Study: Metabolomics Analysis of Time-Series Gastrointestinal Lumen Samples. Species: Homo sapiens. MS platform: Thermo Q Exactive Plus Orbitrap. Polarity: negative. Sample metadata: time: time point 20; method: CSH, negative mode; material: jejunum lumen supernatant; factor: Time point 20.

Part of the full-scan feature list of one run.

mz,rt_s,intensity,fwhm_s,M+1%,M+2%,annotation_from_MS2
349.2036,105,7.6e5,3,18,57,
301.2159,105,9.6e5,3,21,-,
212.0177,106,1.3e6,10,-,-,
241.2160,107,5.9e6,4,16,-,
568.3596,107,5.4e6,3,32,6,
361.2581,107,4.2e6,3,22,3,
303.2316,108,2.6e7,3,21,2,
385.2343,108,8.6e5,3,26,-,
212.1285,110,1.2e6,3,-,-,
387.2737,111,9.6e5,3,23,-,
212.0149,111,9.5e5,3,-,-,
241.2160,113,6.2e6,4,16,-,
154.9457,113,2.6e6,4,-,-,
212.0142,113,8.4e5,2,-,-,
212.0187,115,1.3e6,2,-,-,
279.2316,116,1.8e8,3,20,2,
361.2346,116,4.1e6,4,26,4,
375.2192,116,3.5e6,3,24,81,
301.2159,116,1.3e6,3,24,-,
559.4709,116,1.1e6,3,44,-,
453.1963,116,1.0e6,4,29,27,
379.2104,116,9.5e5,3,26,-,
212.0140,116,9.7e5,5,-,-,
581.4528,116,7.7e5,3,37,-,
212.0855,116,1.4e6,54,-,-,
212.1302,116,1.3e6,10,-,-,
375.2735,117,1.1e6,4,23,-,
141.0152,120,4.4e6,37,-,-,
329.2473,120,2.3e6,3,23,3,
141.0152,124,4.6e6,5,-,-,
154.9457,124,2.6e6,12,-,-,
375.2736,124,2.1e6,4,23,-,
212.0827,125,1.9e6,8,-,-,
413.2892,125,4.3e6,4,26,4,
389.2449,125,2.0e6,3,25,27,
267.2319,126,5.5e6,8,19,2,
212.0203,129,7.0e5,3,-,-,
141.0152,130,4.4e6,4,-,-,
212.0154,130,1.3e6,4,10,-,
154.9457,131,2.9e6,7,-,-,
582.3756,131,3.8e6,3,32,6,LPC 18:0; C26H54NO7P [M+CH3COO]-
212.0643,132,2.0e6,3,-,-,
413.2892,132,3.2e6,3,26,-,
389.2449,132,1.2e6,3,24,33,
305.2473,133,7.5e6,3,20,3,
212.1299,133,1.2e6,14,11,-,
212.0200,133,9.2e5,4,11,-,
480.3076,134,1.5e6,4,28,-,
141.0152,137,4.6e6,7,-,-,
154.9457,138,2.6e6,9,-,-,
212.0138,138,8.0e5,1,-,-,
258.2505,140,3.3e7,3,18,1,
340.2533,140,7.5e5,3,24,-,
355.2107,140,9.8e5,3,23,-,
323.2188,140,7.1e5,3,-,-,
255.2317,141,2.2e8,3,17,1,
337.2346,141,4.6e6,4,22,-,
351.2194,141,4.5e6,3,16,69,
511.4710,141,1.8e6,2,34,-,C32H63O4-
212.0147,141,1.2e6,3,-,-,
533.4530,141,7.0e5,3,35,-,C32H62NaO4-
429.1963,141,7.0e5,4,16,33,
305.2473,142,1.1e6,3,21,-,
212.1276,143,1.1e6,4,12,-,
141.0154,143,4.3e6,2,-,-,
267.2318,145,9.1e5,4,19,-,
154.9457,147,2.7e6,4,-,-,
141.0152,147,4.8e6,10,-,-,
212.0145,149,1.0e6,5,-,-,
141.0152,151,4.8e6,22,-,-,
389.2892,151,4.1e7,3,24,-,
365.2447,151,1.0e7,3,21,45,
375.2735,151,4.4e6,3,22,8,
212.1274,152,1.1e6,2,-,-,
611.5233,153,5.5e6,2,47,37,
363.2502,153,1.7e7,4,-,-,
379.2304,153,9.6e6,5,20,-,
378.2377,153,2.9e6,5,-,-,
327.2526,153,1.5e6,4,-,-,
331.2635,153,1.5e6,3,21,-,
212.1316,154,1.5e6,13,-,-,
284.2560,154,1.3e6,4,-,-,
667.4872,154,1.1e6,4,40,-,
282.3361,154,1.1e6,3,-,-,
282.1602,154,8.7e5,3,-,-,
281.2472,154,8.8e8,4,20,2,
563.5021,154,2.3e7,3,44,11,
364.2535,154,3.8e6,4,8,-,
349.2345,154,2.3e6,4,24,-,
466.2972,154,6.9e5,4,-,-,
377.2347,155,1.3e7,5,-,-,
585.4841,155,7.7e6,4,37,8,C36H66NaO4-
279.9529,155,1.1e6,2,-,-,
614.5234,155,1.0e6,4,-,-,
282.5504,155,9.9e5,3,-,-,
419.2817,155,7.2e5,3,-,-,
381.2257,155,2.2e6,5,-,-,
445.2526,156,1.2e6,5,-,-,
339.2056,156,8.9e5,5,-,-,
339.2314,156,2.7e6,3,23,-,
